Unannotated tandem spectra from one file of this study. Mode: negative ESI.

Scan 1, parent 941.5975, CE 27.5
[
1) 78.959	6
2) 110.985	5
3) 167.011	5
4) 185.022	2
5) 255.233	2
6) 281.249	100
7) 282.252	2
8) 449.268	36
]

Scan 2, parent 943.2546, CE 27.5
[
1) 78.959	50
2) 96.960	29
3) 96.970	100
4) 601.139	30
]

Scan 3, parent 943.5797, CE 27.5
[
1) 78.959	100
2) 96.969	9
3) 152.996	24
4) 171.006	29
5) 402.241	4
6) 476.278	72
7) 477.281	3
]

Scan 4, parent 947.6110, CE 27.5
[
1) 78.959	13
2) 140.012	6
3) 196.038	9
4) 255.233	100
5) 256.236	3
6) 452.278	54
]

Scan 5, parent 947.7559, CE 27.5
[
1) 279.233	16
2) 281.249	100
3) 282.252	2
4) 329.233	3
]

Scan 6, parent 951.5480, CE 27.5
[
1) 78.959	100
2) 96.970	8
3) 152.996	23
4) 171.006	27
5) 277.217	5
6) 278.221	3
7) 402.243	4
8) 474.264	2
9) 475.265	2
10) 476.278	77
]

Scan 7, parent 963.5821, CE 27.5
[
1) 78.959	14
2) 110.985	13
3) 167.011	13
4) 185.022	3
5) 279.233	100
6) 280.236	4
7) 447.252	51
8) 448.256	2
]

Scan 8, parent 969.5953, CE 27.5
[
1) 78.959	5
2) 140.012	2
3) 214.049	3
4) 279.233	100
5) 280.236	3
6) 476.278	36
]

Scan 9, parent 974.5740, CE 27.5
[
1) 78.959	12
2) 152.996	24
3) 227.033	2
4) 255.233	100
5) 256.236	4
6) 483.273	57
7) 484.278	3
]

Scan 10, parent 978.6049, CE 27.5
[
1) 78.959	12
2) 152.996	32
3) 227.033	3
4) 255.233	100
5) 256.236	2
6) 483.273	68
]

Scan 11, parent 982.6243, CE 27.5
[
1) 78.959	15
2) 154.027	4
3) 210.054	8
4) 255.233	100
5) 256.236	3
6) 466.294	50
]

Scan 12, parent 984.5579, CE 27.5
[
1) 78.959	10
2) 152.996	22
3) 227.033	2
4) 279.233	100
5) 280.236	5
6) 507.273	55
7) 508.276	3
]

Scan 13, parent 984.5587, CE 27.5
[
1) 78.959	16
2) 152.996	33
3) 227.032	4
4) 279.233	100
5) 280.236	4
6) 507.273	74
7) 508.276	4
]

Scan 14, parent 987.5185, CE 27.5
[
1) 109.029	3
2) 121.029	4
3) 122.037	2
4) 147.045	8
5) 148.053	5
6) 149.025	2
7) 150.032	7
8) 158.037	2
9) 159.045	8
10) 160.053	26
11) 161.061	14
12) 163.040	6
13) 164.048	6
14) 173.061	3
15) 175.076	29
16) 177.056	8
17) 178.064	7
18) 193.087	4
19) 269.082	2
20) 283.098	2
21) 284.105	8
22) 299.129	11
23) 329.140	100
24) 330.143	4
25) 373.130	3
26) 491.192	14
27) 535.182	27
]

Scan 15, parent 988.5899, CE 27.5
[
1) 78.959	11
2) 152.996	24
3) 227.033	3
4) 255.233	100
5) 256.236	2
6) 483.273	55
7) 484.277	2
]

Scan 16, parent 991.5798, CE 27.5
[
1) 78.959	25
2) 140.012	9
3) 152.996	2
4) 196.038	14
5) 214.049	2
6) 277.217	100
7) 278.220	5
8) 474.263	83
9) 475.264	4
]

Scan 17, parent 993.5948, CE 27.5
[
1) 78.959	100
2) 96.970	9
3) 152.996	23
4) 171.006	30
5) 402.243	4
6) 476.279	76
7) 477.282	3
]

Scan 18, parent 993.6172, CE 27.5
[
1) 78.959	13
2) 152.996	3
3) 168.043	2
4) 224.069	7
5) 227.202	100
6) 228.205	2
7) 452.279	55
8) 526.317	4
]

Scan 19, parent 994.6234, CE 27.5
[
1) 78.959	15
2) 140.012	6
3) 196.038	10
4) 281.248	100
5) 282.252	3
6) 478.294	54
7) 479.297	2
]

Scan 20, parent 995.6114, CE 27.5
[
1) 78.959	19
2) 140.012	7
3) 152.996	2
4) 196.038	11
5) 214.049	3
6) 279.233	100
7) 280.236	4
8) 476.279	64
9) 477.282	3
]

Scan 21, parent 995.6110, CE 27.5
[
1) 78.959	5
2) 140.012	2
3) 214.049	2
4) 279.233	100
5) 280.236	4
6) 476.279	38
7) 477.282	2
]

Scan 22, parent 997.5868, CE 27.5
[
1) 78.959	10
2) 152.996	20
3) 227.032	2
4) 255.233	100
5) 256.236	3
6) 483.273	49
]

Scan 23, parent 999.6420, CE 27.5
[
1) 78.959	17
2) 140.012	7
3) 152.996	2
4) 196.038	10
5) 281.248	100
6) 282.252	4
7) 478.294	59
8) 479.298	4
]

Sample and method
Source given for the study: Triticum aestivum
Mass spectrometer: Q Exactive
Project: Reference metabolome of Triticum aestivum, several tissues, redundant spectra removed
